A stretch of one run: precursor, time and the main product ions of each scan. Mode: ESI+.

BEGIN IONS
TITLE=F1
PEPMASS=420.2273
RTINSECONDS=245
126.090 41
180.100 37
197.060 47
215.026 35
235.119 55
236.124 38
247.051 812
248.052 97
249.046 171
277.139 24
280.125 24
294.133 46
295.143 999
296.146 172
301.157 43
420.223 40
END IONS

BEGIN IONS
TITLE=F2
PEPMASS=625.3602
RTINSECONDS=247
289.941 12
331.953 16
343.163 11
344.170 23
351.959 12
393.970 26
413.976 20
415.974 22
455.985 27
468.249 82
469.253 30
475.993 30
477.989 48
540.005 127
541.006 23
558.016 45
593.332 64
594.335 23
622.029 999
623.032 249
END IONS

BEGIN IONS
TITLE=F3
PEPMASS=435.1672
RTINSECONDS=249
152.060 12
180.101 19
187.030 17
197.058 66
198.065 11
212.081 11
215.025 33
216.032 13
217.021 20
232.027 11
247.050 999
248.054 143
249.047 271
250.051 28
END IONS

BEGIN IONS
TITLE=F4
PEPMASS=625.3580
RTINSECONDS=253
331.952 15
344.171 18
351.958 13
393.970 27
413.975 19
415.971 20
455.986 25
468.250 50
469.252 22
475.992 32
477.988 54
540.005 112
541.008 25
558.015 42
593.333 42
594.335 16
622.029 999
623.032 240
END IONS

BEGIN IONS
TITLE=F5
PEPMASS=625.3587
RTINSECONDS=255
289.941 13
331.952 19
344.173 16
351.960 17
393.971 33
413.976 26
415.971 17
455.985 27
457.983 10
468.249 39
469.252 13
475.992 33
477.988 53
478.992 12
540.006 142
541.008 28
558.016 46
593.333 25
594.336 12
622.029 999
623.032 251
END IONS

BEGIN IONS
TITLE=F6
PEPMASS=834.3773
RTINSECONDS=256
126.090 19
180.100 999
181.104 111
305.185 94
306.191 24
530.195 153
531.201 47
532.192 12
END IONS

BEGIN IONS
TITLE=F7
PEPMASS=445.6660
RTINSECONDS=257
128.069 115
161.133 39
180.099 27
201.049 26
255.208 35
273.219 35
428.319 24
430.331 999
431.332 168
END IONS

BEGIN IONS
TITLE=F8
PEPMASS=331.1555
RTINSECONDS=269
165.068 197
166.076 470
167.078 88
193.073 37
201.044 999
202.047 111
203.042 272
204.044 76
270.046 21
END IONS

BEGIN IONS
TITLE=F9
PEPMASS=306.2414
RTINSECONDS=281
80.052 135
306.241 999
END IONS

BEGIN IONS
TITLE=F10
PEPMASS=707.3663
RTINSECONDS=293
290.101 84
343.167 31
397.174 66
439.184 95
457.194 124
458.196 41
470.264 63
471.265 23
522.255 34
523.256 24
564.268 97
565.266 42
580.264 41
581.271 26
582.282 347
583.284 132
584.288 47
585.294 25
595.350 105
671.349 25
689.351 35
707.365 999
END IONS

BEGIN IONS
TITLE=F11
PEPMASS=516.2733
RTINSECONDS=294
102.089 31
103.039 19
142.937 269
162.111 999
163.113 67
164.116 19
252.144 17
313.158 84
314.160 23
355.171 57
437.265 17
457.200 165
458.203 43
END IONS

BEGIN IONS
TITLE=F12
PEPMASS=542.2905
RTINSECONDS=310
103.038 22
162.111 999
163.114 118
278.152 11
339.173 46
340.177 17
381.183 58
418.265 11
422.241 27
483.214 125
484.217 32
485.223 11
END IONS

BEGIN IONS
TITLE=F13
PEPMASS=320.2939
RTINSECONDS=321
80.051 114
320.294 999
END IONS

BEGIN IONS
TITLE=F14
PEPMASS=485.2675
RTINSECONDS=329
103.041 28
162.111 999
163.115 138
296.163 24
324.161 79
325.166 22
342.174 29
413.308 41
426.196 138
427.199 38
427.320 36
471.312 51
END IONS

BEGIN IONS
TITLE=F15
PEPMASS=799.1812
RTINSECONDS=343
183.042 156
184.048 16
201.053 252
202.057 36
211.033 19
223.035 999
224.038 126
393.070 20
401.068 16
411.083 258
411.249 65
412.086 89
412.254 16
413.079 23
413.266 304
414.270 66
439.049 28
445.057 23
457.060 56
458.059 21
627.097 33
629.282 23
END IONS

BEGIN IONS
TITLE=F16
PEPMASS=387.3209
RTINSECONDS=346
115.085 84
116.071 64
116.090 57
147.115 112
149.132 55
155.047 65
158.078 60
159.113 66
173.134 63
183.042 825
184.050 77
187.146 53
201.053 999
202.052 63
215.177 62
309.254 160
355.257 91
END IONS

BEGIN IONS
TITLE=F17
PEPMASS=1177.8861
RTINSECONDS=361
339.267 56
340.271 11
357.278 999
358.281 236
359.284 37
375.289 150
376.292 36
393.299 14
767.583 21
768.585 11
785.593 103
786.598 60
787.601 14
END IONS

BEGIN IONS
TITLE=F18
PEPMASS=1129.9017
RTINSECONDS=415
135.115 16
149.132 28
163.147 24
169.121 19
177.163 25
191.178 17
195.136 31
205.193 13
209.153 27
223.167 24
237.183 15
245.225 23
249.184 30
263.199 32
277.215 20
323.272 44
341.283 117
342.286 34
359.293 999
360.297 251
361.299 29
699.571 13
END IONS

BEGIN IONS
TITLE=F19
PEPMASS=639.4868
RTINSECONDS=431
321.210 119
322.221 32
339.219 749
340.223 230
357.231 999
358.233 274
375.242 354
376.245 85
380.245 29
639.487 336
END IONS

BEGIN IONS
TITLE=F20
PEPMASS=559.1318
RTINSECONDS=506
559.131 999
559.422 55
END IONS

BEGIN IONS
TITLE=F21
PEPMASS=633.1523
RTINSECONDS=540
285.008 76
299.064 44
301.061 64
355.067 61
356.070 50
357.063 44
373.089 49
633.150 999
END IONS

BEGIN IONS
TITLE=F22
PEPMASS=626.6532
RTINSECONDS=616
190.900 62
289.940 31
291.935 20
292.923 17
351.961 23
415.973 21
456.982 18
477.000 40
477.998 23
478.995 35
540.004 40
541.008 120
542.011 75
559.017 50
560.022 36
622.033 46
623.031 999
624.035 630
625.035 94
END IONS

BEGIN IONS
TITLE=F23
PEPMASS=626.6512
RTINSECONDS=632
190.900 59
289.940 22
331.957 42
393.971 21
394.981 21
413.975 34
415.970 20
456.993 36
457.991 19
476.996 56
477.994 76
478.991 54
479.998 35
540.004 34
541.007 177
542.011 86
559.019 80
560.020 39
622.034 45
623.032 999
624.035 873
625.035 123
END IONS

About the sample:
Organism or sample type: Homo sapiens
Acquired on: impact
Material: feces
Clinical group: ulcerative colitis
Treatment: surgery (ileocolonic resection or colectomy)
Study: SEED Grants - IBD Fecal
MassIVE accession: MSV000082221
